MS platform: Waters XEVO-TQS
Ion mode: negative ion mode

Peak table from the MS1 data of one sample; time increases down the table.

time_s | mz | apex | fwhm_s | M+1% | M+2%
783 | 396.850 | 2.0e6 | 47 | - | -
785 | 155.118 | 4.6e6 | 137 | - | -
785 | 264.657 | 3.3e6 | 66 | - | -
785 | 339.301 | 2.9e6 | 187 | - | -
785 | 180.151 | 2.8e6 | 18 | - | -
785 | 311.326 | 2.8e6 | 29 | - | -
785 | 240.714 | 2.5e6 | 34 | - | -
785 | 198.781 | 2.4e6 | 42 | - | -
785 | 117.217 | 2.4e6 | 37 | - | -
785 | 151.405 | 2.2e6 | 32 | - | -
785 | 479.683 | 2.1e6 | 34 | - | -
785 | 398.899 | 2.1e6 | 40 | - | -
785 | 398.579 | 2.0e6 | 18 | - | -
785 | 240.842 | 1.8e6 | 24 | - | -
788 | 177.014 | 2.9e6 | 171 | - | -
788 | 233.031 | 2.6e6 | 24 | - | -
788 | 177.142 | 2.4e6 | 18 | - | -
788 | 278.613 | 2.4e6 | 34 | - | -
788 | 173.300 | 2.4e6 | 16 | - | -
788 | 174.645 | 2.3e6 | 26 | - | -
788 | 399.219 | 2.0e6 | 29 | - | -
788 | 222.916 | 2.0e6 | 24 | - | -
788 | 172.340 | 1.6e6 | 16 | - | -
790 | 197.116 | 4.7e6 | 50 | - | -
790 | 264.849 | 4.6e6 | 95 | - | -
790 | 324.961 | 4.6e6 | 74 | - | -
790 | 498.695 | 3.4e6 | 108 | - | -
790 | 338.981 | 2.7e6 | 66 | - | -
790 | 241.034 | 2.6e6 | 37 | - | -
790 | 176.758 | 2.5e6 | 18 | - | -
790 | 221.124 | 1.9e6 | 16 | - | -
790 | 136.872 | 1.7e6 | 16 | - | -
790 | 154.350 | 1.7e6 | 18 | - | -
793 | 421.047 | 2.9e6 | 116 | - | -
793 | 262.800 | 2.5e6 | 21 | - | -
793 | 280.853 | 2.1e6 | 37 | - | -
793 | 278.677 | 1.9e6 | 34 | - | -
796 | 176.886 | 2.5e6 | 47 | - | -
796 | 147.179 | 2.2e6 | 47 | - | -
796 | 252.941 | 2.2e6 | 32 | - | -
796 | 498.439 | 2.1e6 | 29 | - | -
796 | 421.432 | 1.8e6 | 18 | - | -
798 | 255.630 | 4.8e6 | 53 | - | -
798 | 311.005 | 3.4e6 | 11 | - | -
798 | 283.862 | 3.2e6 | 82 | - | -
798 | 157.295 | 2.6e6 | 71 | - | -
798 | 398.963 | 2.5e6 | 26 | - | -
798 | 155.246 | 2.3e6 | 37 | - | -
798 | 293.081 | 2.1e6 | 76 | - | -
801 | 338.853 | 3.4e6 | 227 | - | -
801 | 146.987 | 2.7e6 | 18 | - | -
801 | 150.445 | 2.7e6 | 79 | - | -
801 | 220.932 | 2.7e6 | 24 | - | -
801 | 297.050 | 2.6e6 | 42 | - | -
801 | 253.005 | 2.5e6 | 18 | - | -
801 | 256.847 | 2.2e6 | 11 | - | -
801 | 176.950 | 1.9e6 | 29 | - | -
801 | 220.676 | 1.6e6 | 26 | - | -
804 | 499.015 | 3.6e6 | 92 | - | -
804 | 232.711 | 2.8e6 | 47 | - | -
804 | 296.858 | 2.3e6 | 29 | - | -
806 | 338.789 | 2.7e6 | 100 | - | -
806 | 146.603 | 2.5e6 | 21 | - | -
806 | 499.143 | 2.5e6 | 45 | - | -
806 | 256.655 | 2.2e6 | 21 | - | -
806 | 399.027 | 1.9e6 | 24 | - | -
809 | 135.591 | 2.8e6 | 79 | - | -
809 | 240.970 | 2.6e6 | 29 | - | -
809 | 292.761 | 2.6e6 | 18 | - | -
809 | 220.996 | 2.5e6 | 58 | - | -
809 | 236.681 | 1.8e6 | 32 | - | -
812 | 283.926 | 3.9e6 | 187 | - | -
812 | 284.374 | 2.8e6 | 13 | - | -
812 | 135.847 | 2.7e6 | 50 | - | -
812 | 398.771 | 2.3e6 | 26 | - | -
812 | 256.783 | 2.2e6 | 18 | - | -
812 | 336.740 | 2.2e6 | 21 | - | -
812 | 198.909 | 2.0e6 | 18 | - | -
812 | 280.917 | 2.0e6 | 26 | - | -
814 | 264.721 | 4.2e6 | 58 | - | -
814 | 252.813 | 2.6e6 | 61 | - | -
814 | 265.361 | 2.5e6 | 18 | - | -
817 | 197.180 | 2.0e6 | 40 | - | -
817 | 293.145 | 1.9e6 | 40 | - | -
819 | 173.300 | 2.4e6 | 16 | - | -
819 | 117.217 | 2.3e6 | 13 | - | -
822 | 257.039 | 2.9e6 | 45 | - | -
822 | 192.955 | 2.6e6 | 42 | - | -
822 | 232.839 | 2.5e6 | 34 | - | -
822 | 236.617 | 2.0e6 | 37 | - | -
822 | 293.273 | 1.8e6 | 21 | - | -
825 | 311.070 | 4.3e6 | 40 | - | -
825 | 265.233 | 1.7e6 | 32 | - | -
827 | 292.825 | 3.6e6 | 40 | - | -
827 | 176.694 | 2.7e6 | 34 | - | -
827 | 174.581 | 2.4e6 | 47 | - | -
827 | 256.847 | 2.2e6 | 24 | - | -
827 | 256.590 | 1.8e6 | 18 | - | -
830 | 200.958 | 5.4e6 | 58 | - | -
830 | 498.951 | 3.4e6 | 45 | - | -
830 | 398.579 | 2.7e6 | 37 | - | -
830 | 396.722 | 2.2e6 | 40 | - | -
830 | 298.586 | 2.0e6 | 29 | - | -
830 | 198.845 | 1.8e6 | 16 | - | -
830 | 241.226 | 1.7e6 | 21 | - | -
830 | 421.368 | 1.6e6 | 26 | - | -
833 | 311.133 | 2.4e6 | 50 | - | -
833 | 252.877 | 2.1e6 | 13 | - | -
833 | 146.603 | 2.0e6 | 24 | - | -
833 | 298.458 | 1.9e6 | 24 | - | -
835 | 264.785 | 3.7e6 | 21 | - | -
835 | 220.932 | 3.3e6 | 18 | - | -
835 | 498.631 | 2.9e6 | 90 | - | -
835 | 269.138 | 2.5e6 | 40 | - | -
835 | 265.297 | 2.1e6 | 16 | - | -
835 | 264.657 | 1.8e6 | 16 | - | -
835 | 374.829 | 1.7e6 | 29 | - | -
838 | 236.937 | 3.2e6 | 63 | - | -
838 | 479.491 | 2.9e6 | 45 | - | -
841 | 353.000 | 3.5e6 | 21 | - | -
841 | 221.124 | 2.1e6 | 45 | - | -
841 | 253.005 | 1.7e6 | 34 | - | -
843 | 192.891 | 3.1e6 | 58 | - | -
843 | 76.689 | 2.3e6 | 45 | - | -
843 | 171.188 | 2.2e6 | 24 | - | -
843 | 421.240 | 2.1e6 | 47 | - | -
843 | 264.977 | 1.9e6 | 29 | - | -
843 | 223.108 | 1.9e6 | 21 | - | -
843 | 240.778 | 1.6e6 | 26 | - | -
846 | 253.133 | 2.9e6 | 50 | - | -
846 | 425.080 | 2.4e6 | 26 | - | -
846 | 237.129 | 2.3e6 | 21 | - | -
846 | 170.996 | 2.2e6 | 16 | - | -
846 | 420.663 | 1.8e6 | 45 | - | -
846 | 297.114 | 1.8e6 | 21 | - | -
848 | 477.635 | 2.9e6 | 74 | - | -
848 | 398.707 | 2.8e6 | 16 | - | -
848 | 452.094 | 2.0e6 | 26 | - | -
851 | 135.847 | 2.5e6 | 18 | - | -
851 | 236.681 | 2.2e6 | 13 | - | -
851 | 375.021 | 2.2e6 | 21 | - | -
851 | 136.168 | 2.2e6 | 42 | - | -
851 | 202.942 | 2.0e6 | 32 | - | -
851 | 254.478 | 1.8e6 | 21 | - | -
854 | 451.582 | 3.6e6 | 71 | - | -
854 | 311.070 | 2.5e6 | 16 | - | -
854 | 256.783 | 2.3e6 | 24 | - | -
854 | 399.283 | 2.3e6 | 21 | - | -
854 | 381.103 | 2.2e6 | 32 | - | -
854 | 498.375 | 1.9e6 | 26 | - | -
854 | 196.604 | 1.8e6 | 18 | - | -
854 | 158.768 | 1.7e6 | 18 | - | -
856 | 292.953 | 2.5e6 | 21 | - | -
856 | 256.718 | 2.4e6 | 66 | - | -
856 | 117.281 | 1.7e6 | 26 | - | -
859 | 117.217 | 2.9e6 | 26 | - | -
859 | 252.813 | 2.7e6 | 21 | - | -
859 | 174.453 | 1.9e6 | 13 | - | -
859 | 175.285 | 1.9e6 | 16 | - | -
859 | 275.028 | 1.7e6 | 29 | - | -
859 | 310.813 | 1.3e6 | 21 | - | -
862 | 158.960 | 3.3e6 | 37 | - | -
862 | 220.804 | 2.3e6 | 34 | - | -
862 | 193.147 | 1.9e6 | 21 | - | -
864 | 299.226 | 2.7e6 | 42 | - | -
864 | 179.575 | 2.6e6 | 24 | - | -
864 | 454.462 | 1.6e6 | 26 | - | -
867 | 219.715 | 2.6e6 | 21 | - | -
867 | 374.893 | 2.3e6 | 26 | - | -
867 | 421.304 | 2.0e6 | 32 | - | -
870 | 338.917 | 2.5e6 | 18 | - | -
870 | 150.445 | 2.1e6 | 47 | - | -
870 | 325.281 | 2.0e6 | 24 | - | -
872 | 170.868 | 2.9e6 | 21 | - | -
872 | 252.941 | 2.0e6 | 26 | - | -
872 | 399.347 | 2.0e6 | 24 | - | -
872 | 399.219 | 1.9e6 | 42 | - | -
872 | 353.064 | 1.8e6 | 37 | - | -
875 | 374.445 | 1.8e6 | 18 | - | -
877 | 339.045 | 2.6e6 | 47 | - | -
877 | 283.798 | 2.6e6 | 34 | - | -
877 | 298.394 | 2.5e6 | 18 | - | -
877 | 325.089 | 1.9e6 | 26 | - | -
877 | 374.637 | 1.8e6 | 13 | - | -
880 | 324.769 | 3.0e6 | 34 | - | -
880 | 284.374 | 2.6e6 | 42 | - | -
883 | 324.897 | 2.5e6 | 58 | - | -
883 | 421.240 | 2.4e6 | 21 | - | -
883 | 158.768 | 1.6e6 | 18 | - | -
883 | 141.417 | 1.6e6 | 16 | - | -
883 | 479.619 | 1.6e6 | 11 | - | -
